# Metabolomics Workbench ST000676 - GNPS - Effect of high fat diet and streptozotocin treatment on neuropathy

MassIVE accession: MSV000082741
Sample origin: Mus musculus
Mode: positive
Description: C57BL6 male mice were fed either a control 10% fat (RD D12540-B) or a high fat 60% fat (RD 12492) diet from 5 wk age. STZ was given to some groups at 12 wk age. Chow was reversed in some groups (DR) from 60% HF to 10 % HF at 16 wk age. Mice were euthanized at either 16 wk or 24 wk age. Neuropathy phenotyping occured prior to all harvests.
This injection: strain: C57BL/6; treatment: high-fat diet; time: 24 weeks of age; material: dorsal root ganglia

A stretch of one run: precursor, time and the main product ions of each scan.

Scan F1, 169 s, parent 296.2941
- 149.0230 / 100
- 279.1587 / 18
- 205.0854 / 15
- 296.2950 / 11
- 121.0282 / 3

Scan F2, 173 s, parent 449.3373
- 449.3362 / 100
- 59.0624 / 36
- 355.3765 / 5
- 179.1093 / 3
- 301.1370 / 3

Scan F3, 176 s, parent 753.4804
- 753.4785 / 100
- 744.9681 / 91
- 609.2720 / 6
- 291.2336 / 5
- 681.9048 / 5
- 709.2817 / 3
- 256.2990 / 3
- 693.2467 / 3
- 741.4422 / 3

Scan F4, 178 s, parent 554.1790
- 371.1017 / 100
- 355.0700 / 63
- 223.0623 / 26
- 281.0548 / 21
- 266.9974 / 20
- 537.1463 / 14
- 207.0331 / 10
- 519.1459 / 8
- 537.4403 / 8
- 297.0810 / 7
- 537.4261 / 5
- 256.3054 / 5
- 537.4528 / 4
- 445.1064 / 3

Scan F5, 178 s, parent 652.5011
- 652.4939 / 100
- 309.2788 / 54
- 256.3021 / 43
- 635.4645 / 13
- 511.4244 / 7
- 592.3000 / 5
- 643.9556 / 4
- 511.4150 / 4
- 592.3207 / 3
- 548.2812 / 3
- 635.4905 / 3
- 492.3177 / 3
- 296.3382 / 2
- 279.1573 / 2
- 592.2537 / 2
- 257.3004 / 2
- 537.5552 / 2
- 532.3549 / 2

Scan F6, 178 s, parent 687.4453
- 687.4449 / 100
- 678.9290 / 88
- 409.3119 / 10
- 291.2355 / 5
- 392.2877 / 5
- 250.1733 / 5
- 407.3011 / 5
- 627.2174 / 4
- 247.2056 / 4
- 615.8666 / 3
- 165.0908 / 3
- 408.3036 / 3
- 335.2567 / 3

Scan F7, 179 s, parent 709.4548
- 709.4545 / 100
- 700.9391 / 64
- 637.8569 / 4
- 701.4401 / 4
- 291.2300 / 4
- 256.2987 / 4
- 247.2061 / 3
- 121.0667 / 2
- 71.0870 / 2
- 257.0842 / 2

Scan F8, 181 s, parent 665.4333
- 665.4338 / 100
- 656.9180 / 78
- 553.3451 / 5
- 291.2301 / 5
- 593.8388 / 4
- 257.2974 / 4
- 585.3274 / 4
- 256.2960 / 4
- 247.2049 / 3
- 550.4828 / 3
- 522.2514 / 3

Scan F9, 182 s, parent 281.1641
- 151.0285 / 100
- 150.0266 / 79
- 149.0235 / 57
- 281.1669 / 25
- 207.0914 / 19
- 206.0913 / 6
- 205.0838 / 4
- 121.0301 / 4
- 123.0333 / 3

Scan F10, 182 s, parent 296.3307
- 149.0232 / 100
- 296.3314 / 32
- 279.1588 / 21
- 205.0859 / 18

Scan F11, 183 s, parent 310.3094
- 310.3121 / 100
- 293.1808 / 10
- 293.2033 / 3
- 149.0235 / 3
- 155.1153 / 2
- 293.1512 / 2
- 237.1103 / 2
- 268.1178 / 2
- 226.1294 / 2
- 207.0974 / 2
- 254.2919 / 1
- 69.0748 / 1
- 181.0653 / 1
- 57.0749 / 1
- 240.2693 / 1
- 213.0668 / 1
- 69.0798 / 1
- 55.0601 / 1

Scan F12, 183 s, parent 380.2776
- 102.1288 / 100
- 251.0480 / 12
- 60.0841 / 5
- 279.0927 / 5
- 345.1860 / 4
- 363.2576 / 3
- 363.2966 / 3
- 149.0214 / 3

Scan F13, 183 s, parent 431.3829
- 244.1886 / 100
- 173.1271 / 72
- 228.1918 / 46
- 371.0735 / 35
- 153.1317 / 30
- 227.1893 / 28
- 192.1466 / 25
- 59.0622 / 21
- 123.0817 / 20
- 121.1042 / 20
- 244.2478 / 19
- 413.2391 / 19
- 312.2931 / 16
- 311.2987 / 16
- 153.0654 / 15

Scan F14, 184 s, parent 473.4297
- 88.1134 / 100
- 473.4315 / 97
- 59.0644 / 13
- 361.1931 / 8
- 413.2744 / 6
- 257.3053 / 4

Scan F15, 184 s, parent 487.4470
- 487.4429 / 100
- 102.1270 / 68
- 59.0647 / 35
- 296.3263 / 33
- 88.1154 / 32
- 427.1620 / 23
- 209.0826 / 8
- 301.1252 / 5
- 301.1399 / 5

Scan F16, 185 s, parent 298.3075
- 298.3091 / 100
- 151.0294 / 21
- 150.0271 / 20
- 256.2633 / 14
- 281.1635 / 12
- 207.0872 / 11
- 149.0251 / 9
- 256.9664 / 8
- 212.2398 / 5
- 206.0849 / 5
- 205.0894 / 4
- 98.9768 / 3
- 149.0357 / 2
- 280.2267 / 2
- 263.2120 / 2
- 257.1539 / 2
- 55.0589 / 1
- 87.0415 / 1

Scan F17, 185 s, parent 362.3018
- 327.2888 / 100
- 345.3001 / 67
- 253.2527 / 21
- 271.2655 / 5
- 71.0862 / 3

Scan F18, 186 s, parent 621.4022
- 612.8924 / 100
- 621.3993 / 91
- 549.8181 / 10
- 256.2972 / 7
- 613.3985 / 7
- 343.3759 / 6
- 291.2359 / 5
- 559.1218 / 5
- 525.2540 / 5
- 541.3032 / 4
- 165.0925 / 3
- 561.2245 / 3
- 133.0901 / 3
- 366.3315 / 3

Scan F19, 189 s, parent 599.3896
- 599.3920 / 100
- 590.8779 / 74
- 220.1765 / 8
- 315.2357 / 4
- 591.3788 / 4
- 301.1384 / 4
- 539.1679 / 4
- 219.1706 / 4
- 247.2153 / 4
- 256.3006 / 3
- 539.1917 / 3
- 71.0883 / 3
- 297.1588 / 3
- 460.4079 / 3
- 255.1033 / 3
- 439.1675 / 3
- 291.2217 / 2

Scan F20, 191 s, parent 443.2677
- 443.2669 / 100
- 309.2099 / 74
- 323.2268 / 24
- 383.2463 / 14
- 324.2425 / 2
- 426.3752 / 2

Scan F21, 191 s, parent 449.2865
- 367.2823 / 100
- 449.2857 / 38
- 59.0629 / 23
- 389.2677 / 23
- 104.9937 / 8
- 315.2267 / 6

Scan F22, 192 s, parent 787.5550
- 787.5587 / 100
- 443.2666 / 90
- 727.5340 / 34
- 309.2099 / 22
- 383.2459 / 8
- 653.5061 / 8
- 635.4935 / 8
- 401.2556 / 4
- 667.5137 / 3

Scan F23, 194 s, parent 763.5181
- 763.5148 / 100
- 727.5386 / 21
- 653.5047 / 12
- 309.2101 / 12
- 635.4931 / 10
- 383.2466 / 7
- 401.2572 / 6
- 419.2227 / 6
- 690.4531 / 4
- 475.2961 / 1
- 578.5284 / 1
- 616.4164 / 1

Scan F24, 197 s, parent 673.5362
- 329.2420 / 100
- 282.3134 / 45
- 283.3206 / 38
- 367.2800 / 26
- 664.9198 / 20
- 656.4799 / 10
- 638.4677 / 9
- 468.3746 / 7
- 613.4839 / 7
- 381.2295 / 6
- 548.0364 / 6
- 467.3684 / 5
- 395.3002 / 5
- 560.0422 / 5
- 389.2597 / 5
- 484.3616 / 4
- 483.3589 / 4
- 599.4845 / 4

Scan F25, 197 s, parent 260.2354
- 260.2376 / 100
- 98.9763 / 62
- 158.9958 / 29
- 140.0025 / 24
- 159.0335 / 17
- 219.0522 / 10
- 200.0222 / 8
- 200.0575 / 7
- 133.0884 / 6
- 146.0940 / 5
- 219.0870 / 5
- 177.0630 / 4
- 54.9871 / 3
- 71.9510 / 3
- 147.1048 / 2
- 225.1094 / 2
- 219.0226 / 2
- 243.1227 / 2

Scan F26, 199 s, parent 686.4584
- 391.2830 / 100
- 408.3061 / 43
- 279.1580 / 38
- 686.4658 / 34
- 149.0226 / 28
- 221.1754 / 16
- 250.1774 / 14
- 205.0875 / 10
- 167.0324 / 9
- 301.1366 / 8
- 362.3054 / 6
- 266.1744 / 6
- 296.3315 / 5
- 261.1528 / 5

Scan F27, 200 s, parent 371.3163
- 371.3117 / 100
- 129.0537 / 71
- 59.0620 / 70
- 259.1899 / 41
- 111.0450 / 31
- 270.3098 / 30
- 241.1765 / 29
- 101.0599 / 27
- 88.1109 / 20
- 313.3255 / 20
- 354.3525 / 16
- 147.0662 / 12
- 270.3345 / 12
- 353.3962 / 11
- 353.2810 / 11
- 354.3370 / 10
- 319.3011 / 10
- 268.9862 / 9

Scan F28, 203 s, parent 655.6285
- 638.3366 / 100
- 270.3141 / 75
- 655.6312 / 52
- 582.2737 / 4
- 271.3121 / 3

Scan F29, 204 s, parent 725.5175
- 725.5172 / 100
- 335.1250 / 16
- 716.9951 / 10
- 413.2596 / 7
- 270.3192 / 3
- 530.4810 / 3
- 413.2790 / 3
- 474.4198 / 3
- 382.2605 / 2
- 665.4868 / 2
- 665.5262 / 2
- 529.9830 / 2
- 133.0843 / 2
- 221.1354 / 2
- 665.2411 / 2
- 177.1224 / 2
- 175.0899 / 1
- 341.3486 / 1

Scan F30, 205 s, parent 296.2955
- 149.0231 / 100
- 279.1599 / 19
- 205.0857 / 18
- 296.2949 / 17

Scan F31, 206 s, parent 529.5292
- 256.2621 / 100
- 529.5289 / 68

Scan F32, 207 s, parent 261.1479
- 98.9764 / 100
- 140.0077 / 46
- 159.9991 / 38
- 99.9822 / 30
- 244.1699 / 21
- 219.0818 / 5
- 159.0249 / 4

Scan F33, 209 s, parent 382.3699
- 382.3708 / 100
- 354.3744 / 31
- 324.3231 / 12
- 322.2432 / 8
- 364.3288 / 6
- 333.2763 / 5
- 322.2633 / 5
- 243.1807 / 5
- 213.1249 / 3
- 365.3545 / 3
- 163.1062 / 3
- 365.3036 / 2
- 308.3027 / 2
- 135.0792 / 2
- 324.3407 / 2
- 365.1989 / 2
- 365.3365 / 2
- 88.1130 / 2

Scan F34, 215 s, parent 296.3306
- 296.3311 / 100
- 149.0235 / 91
- 279.1600 / 19
- 205.0868 / 16
- 121.0282 / 3

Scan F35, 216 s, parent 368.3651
- 368.3653 / 100
- 59.0630 / 61
- 88.1135 / 15
- 89.1182 / 7
- 310.3082 / 6
- 350.3680 / 4
- 350.3452 / 4
- 282.3059 / 3
- 134.1044 / 3
- 323.3278 / 3
- 59.0862 / 3
- 351.2513 / 2

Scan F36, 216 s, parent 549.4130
- 549.4177 / 100
- 271.3181 / 56
- 270.3148 / 34
- 540.9102 / 26
- 489.2467 / 22
- 133.0886 / 9
- 317.1017 / 9
- 221.1409 / 6
- 540.8863 / 6
- 532.3853 / 5
- 89.0632 / 5
- 177.1142 / 4
- 341.3412 / 3
- 99.1141 / 3
- 414.7535 / 3
- 385.3586 / 3
- 406.2496 / 2
- 265.1636 / 2

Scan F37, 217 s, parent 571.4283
- 571.4293 / 100
- 562.9191 / 26
- 413.2708 / 10
- 133.0869 / 5
- 436.7706 / 4
- 177.1154 / 3
- 89.0617 / 3
- 428.2693 / 2
- 243.1558 / 2
- 57.0684 / 2
- 547.3260 / 1
- 441.2669 / 1
- 341.3324 / 1
- 569.6010 / 1
- 309.1985 / 1
- 341.3436 / 1

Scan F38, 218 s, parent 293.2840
- 293.2856 / 100
- 275.1644 / 13
- 128.9481 / 9
- 276.1876 / 9
- 109.1050 / 7
- 237.1125 / 6
- 210.0374 / 6
- 209.1220 / 6
- 85.1033 / 5
- 137.1311 / 5
- 276.2368 / 4
- 98.9721 / 4
- 97.1026 / 4
- 69.0710 / 4
- 88.1144 / 4
- 236.1333 / 2
- 102.1267 / 1
- 57.0763 / 1

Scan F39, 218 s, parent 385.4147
- 88.1133 / 100
- 385.4145 / 47
- 368.3568 / 11
- 367.3398 / 11
- 284.2974 / 8
- 368.4001 / 8
- 298.3058 / 6
- 59.0626 / 4
- 102.1258 / 3
- 303.1549 / 3

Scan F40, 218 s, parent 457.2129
- 457.2121 / 100
- 401.2241 / 62
- 246.1022 / 30
- 345.1612 / 17
- 289.0998 / 7
- 442.1862 / 6
- 397.2836 / 5
- 247.1117 / 3
- 323.2221 / 3
- 440.1807 / 3

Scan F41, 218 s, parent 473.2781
- 473.2745 / 100
- 413.2645 / 64
- 417.2131 / 29
- 414.2616 / 18
- 305.0873 / 16
- 417.2386 / 13
- 361.1521 / 9
- 361.1755 / 7
- 263.0570 / 7
- 301.1346 / 6
- 454.9474 / 5
- 282.3271 / 5
- 59.0640 / 4
- 263.0410 / 4
- 424.3351 / 4
- 282.3045 / 3

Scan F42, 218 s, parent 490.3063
- 473.2878 / 100
- 417.2161 / 38
- 100.1115 / 22
- 361.1580 / 15
- 263.0460 / 9
- 332.2910 / 7
- 361.1976 / 6
- 473.3404 / 4
- 251.0484 / 3

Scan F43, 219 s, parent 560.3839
- 282.3147 / 100
- 525.4224 / 10
- 525.3717 / 9
- 88.1138 / 9
- 102.1310 / 7
- 279.1628 / 6
- 456.2881 / 4

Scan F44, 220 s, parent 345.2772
- 345.2812 / 100
- 285.3003 / 77
- 328.0785 / 68
- 285.1645 / 55
- 304.3180 / 48
- 296.2898 / 29
- 296.3051 / 26
- 328.1008 / 26
- 149.0621 / 19
- 155.0290 / 18
- 181.0146 / 17
- 289.0955 / 14
- 284.3072 / 11
- 327.2522 / 11
- 262.9795 / 10
- 327.3120 / 7
- 121.0251 / 7
- 284.2896 / 7

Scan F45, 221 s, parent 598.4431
- 301.1406 / 100
- 598.4479 / 31
- 320.2783 / 5
- 142.1364 / 3

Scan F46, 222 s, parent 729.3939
- 729.3962 / 100
- 59.0617 / 4
- 413.2709 / 4
- 338.3914 / 3
- 256.2918 / 3
- 669.2137 / 3
- 339.2936 / 2
- 339.3727 / 2
- 712.5834 / 2
- 669.3141 / 2
- 340.2867 / 2
- 339.3363 / 2
- 339.4019 / 1
- 338.3640 / 1
- 712.5363 / 1
- 711.4441 / 1
- 605.2226 / 1
- 459.2896 / 1

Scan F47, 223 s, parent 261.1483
- 98.9761 / 100
- 160.0042 / 35
- 159.0340 / 33
- 201.0201 / 29
- 107.0456 / 26
- 135.0807 / 25
- 160.0328 / 22
- 226.1882 / 18
- 141.0067 / 17
- 200.0587 / 17
- 261.1478 / 14
- 244.1269 / 14
- 99.9742 / 12
- 96.0930 / 11
- 102.9671 / 9
- 79.0553 / 8
- 135.0703 / 7
- 99.9836 / 6

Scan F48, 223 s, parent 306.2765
- 306.2799 / 100
- 289.2742 / 28
- 289.2329 / 25
- 219.1771 / 22
- 271.1288 / 11
- 288.1981 / 9
- 88.1191 / 8
- 289.1963 / 7
- 59.0634 / 5
- 145.1250 / 5
- 73.0657 / 5
- 113.0701 / 4
- 88.1102 / 4
- 113.0543 / 3
- 99.0420 / 2

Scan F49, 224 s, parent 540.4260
- 540.4275 / 100
- 523.3970 / 52
- 253.1043 / 29
- 191.1044 / 24
- 165.0939 / 11
- 271.1143 / 8
- 480.2987 / 8
- 522.4094 / 7
- 235.0964 / 7
- 207.0990 / 5
- 480.2598 / 5
- 523.4344 / 5
- 193.0842 / 4
- 505.3915 / 4
- 262.2511 / 3
- 211.0948 / 3
- 505.4144 / 3
- 145.0970 / 3

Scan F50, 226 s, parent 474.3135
- 457.2862 / 100
- 401.2236 / 76
- 345.1600 / 14
- 474.3112 / 10
- 289.0975 / 4

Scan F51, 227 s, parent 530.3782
- 530.3770 / 100
- 473.9052 / 24
- 473.9323 / 19
- 417.2797 / 19
- 489.2392 / 17
- 74.0986 / 14
- 474.4148 / 14
- 470.2538 / 14
- 513.4133 / 10
- 528.7800 / 7
- 58.0710 / 6
- 140.1389 / 6
- 140.1469 / 3
- 457.2842 / 2
- 317.1116 / 2

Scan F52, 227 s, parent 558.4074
- 558.4103 / 100
- 102.1281 / 24
- 413.2703 / 6
- 475.0299 / 4
- 541.3265 / 3
- 401.2194 / 2
- 291.1648 / 1
- 457.2782 / 1

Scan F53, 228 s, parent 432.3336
- 415.2099 / 100
- 355.2835 / 87
- 415.2761 / 61
- 159.0641 / 47
- 119.0864 / 47
- 344.2893 / 36
- 344.3083 / 25
- 301.1324 / 25
- 355.2654 / 19
- 415.3795 / 18
- 135.0765 / 16
- 415.3585 / 15
- 239.2327 / 11
- 177.1070 / 11
- 111.0903 / 8
- 127.0382 / 6
- 281.1446 / 6
- 415.3425 / 6

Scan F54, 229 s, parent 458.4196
- 402.2243 / 100
- 458.4148 / 44
- 88.1134 / 22
- 401.2258 / 19
- 346.1668 / 19
- 441.3156 / 15
- 398.2902 / 12
- 441.3293 / 8
- 290.0990 / 7
- 441.2692 / 7
- 289.1070 / 6
- 345.1593 / 6
- 345.1815 / 6
- 59.0675 / 4
- 173.0411 / 4
- 251.1197 / 4
- 423.3293 / 4
- 346.1404 / 3

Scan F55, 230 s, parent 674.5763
- 284.2957 / 100
- 284.3299 / 70
- 674.5801 / 32
- 614.3108 / 4
- 391.2772 / 4
- 657.5302 / 4
- 282.3120 / 4
- 283.3199 / 3

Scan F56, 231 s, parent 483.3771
- 483.3805 / 100
- 474.8631 / 75
- 177.1141 / 21
- 424.3076 / 12
- 133.0835 / 10
- 465.2409 / 10
- 430.3487 / 7
- 88.1130 / 7
- 385.3627 / 7
- 133.0931 / 7
- 348.7169 / 6
- 322.3109 / 6
- 370.3109 / 4
- 89.0626 / 4
- 59.0649 / 4
- 59.0597 / 3
- 89.1148 / 3
- 423.2833 / 2

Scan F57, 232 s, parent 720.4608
- 720.4650 / 100
- 605.5510 / 58
- 703.4407 / 41
- 313.1433 / 22
- 192.1470 / 17
- 191.1393 / 11
- 647.3516 / 10
- 193.1569 / 6
- 330.3641 / 6
- 703.5068 / 5
- 391.2995 / 5
- 330.3077 / 4
- 534.2480 / 4
- 330.1679 / 3
- 184.0733 / 3
- 205.0819 / 3
- 329.3567 / 2

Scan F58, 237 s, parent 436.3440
- 436.3412 / 100
- 391.2835 / 54
- 149.0228 / 41
- 419.3694 / 14
- 167.0332 / 8
- 279.1573 / 7
- 377.1282 / 6
- 261.1477 / 3
- 261.0420 / 3
- 383.3316 / 3
- 365.3194 / 3
- 71.0878 / 2
- 113.1346 / 2
- 376.2885 / 2
- 401.3271 / 2
- 395.0997 / 2

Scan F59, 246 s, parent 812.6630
- 812.6699 / 100
- 284.3314 / 65
- 627.5222 / 5

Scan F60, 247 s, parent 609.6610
- 284.3293 / 100
- 326.3413 / 29
- 609.6628 / 26
- 285.3348 / 8

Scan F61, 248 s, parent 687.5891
- 284.3297 / 100
- 687.5856 / 55
- 392.2866 / 14
- 391.2841 / 11
- 149.0230 / 7
- 279.1570 / 6

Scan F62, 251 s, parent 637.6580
- 284.3307 / 100
- 637.6598 / 30
- 285.3316 / 5
- 354.3378 / 3

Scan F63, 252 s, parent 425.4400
- 338.3413 / 100
- 88.1137 / 8
- 408.3920 / 8
- 284.3327 / 5
- 226.2213 / 3

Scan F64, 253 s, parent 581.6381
- 284.3300 / 100
- 184.0728 / 43
- 563.4236 / 29
- 185.0768 / 9
- 104.1071 / 8
- 581.6360 / 8
- 398.3723 / 4

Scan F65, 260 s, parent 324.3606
- 324.3600 / 100
- 149.0227 / 17
- 279.1591 / 15
- 205.0877 / 6
- 223.1074 / 2
- 86.0981 / 2
- 282.1803 / 2
- 307.2570 / 1
- 289.1655 / 1
- 83.0864 / 1
- 279.0897 / 1
- 69.0723 / 1

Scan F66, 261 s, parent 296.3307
- 149.0235 / 100
- 279.1605 / 16
- 205.0865 / 16
- 296.3322 / 6

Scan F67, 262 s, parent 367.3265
- 88.1135 / 100
- 89.1164 / 41
- 349.3357 / 14
- 322.3145 / 8
- 339.3519 / 7
- 280.0997 / 4
- 297.3324 / 4

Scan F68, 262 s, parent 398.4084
- 398.4043 / 100
- 381.3748 / 29
- 340.3602 / 28
- 59.0632 / 17
- 380.3828 / 11
- 339.3262 / 10
- 339.3452 / 10
- 173.0409 / 6
- 363.3629 / 6
- 88.1155 / 5
- 381.3311 / 4
- 155.0270 / 4
- 381.4036 / 4
- 311.1805 / 4
- 381.2574 / 3
- 270.2834 / 3
- 340.3236 / 3
- 284.2894 / 3

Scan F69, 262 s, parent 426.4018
- 426.4026 / 100
- 339.3447 / 31
- 59.0633 / 22
- 391.3599 / 18
- 409.3658 / 18
- 408.4228 / 14
- 409.3950 / 13
- 338.3355 / 10
- 373.3516 / 8
- 408.4558 / 7
- 88.1130 / 7
- 366.3422 / 6
- 409.3380 / 6
- 408.3625 / 6
- 409.3147 / 6
- 368.3912 / 5
- 345.3459 / 4
- 349.3210 / 4

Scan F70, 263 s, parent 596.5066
- 284.3311 / 100
- 596.5033 / 76
- 285.3357 / 29
- 579.4923 / 9
- 561.4608 / 5
- 579.4664 / 4

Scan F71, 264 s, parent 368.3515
- 350.3434 / 100
- 368.3472 / 72
- 350.3756 / 65
- 88.1130 / 15
- 89.1154 / 7
- 112.0763 / 6
- 199.9656 / 6
- 84.0828 / 5
- 294.2839 / 4
- 55.0576 / 3

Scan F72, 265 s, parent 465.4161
- 74.0989 / 100
- 348.3274 / 90
- 301.1454 / 43
- 407.3696 / 37
- 448.4144 / 31
- 59.0622 / 30
- 284.3206 / 20
- 448.3455 / 20
- 391.2748 / 18
- 448.1289 / 17
- 405.2895 / 12
- 348.3487 / 12
- 325.2254 / 12
- 301.1343 / 11
- 383.2917 / 10
- 383.3248 / 10
- 149.0586 / 10
- 321.3249 / 9

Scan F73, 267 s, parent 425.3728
- 425.3753 / 100
- 88.1130 / 72
- 338.3441 / 11
- 348.3302 / 11
- 352.3564 / 9
- 366.3356 / 8
- 408.3871 / 3
- 407.3823 / 3
- 296.3317 / 3
- 110.0622 / 3
- 408.3490 / 3
- 138.0574 / 2
- 313.1798 / 2

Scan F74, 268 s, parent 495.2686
- 413.2661 / 100
- 436.3102 / 59
- 495.2673 / 26
- 376.2861 / 19
- 477.2351 / 13
- 437.3216 / 5
- 478.3834 / 4
- 284.3322 / 4
- 477.4712 / 3
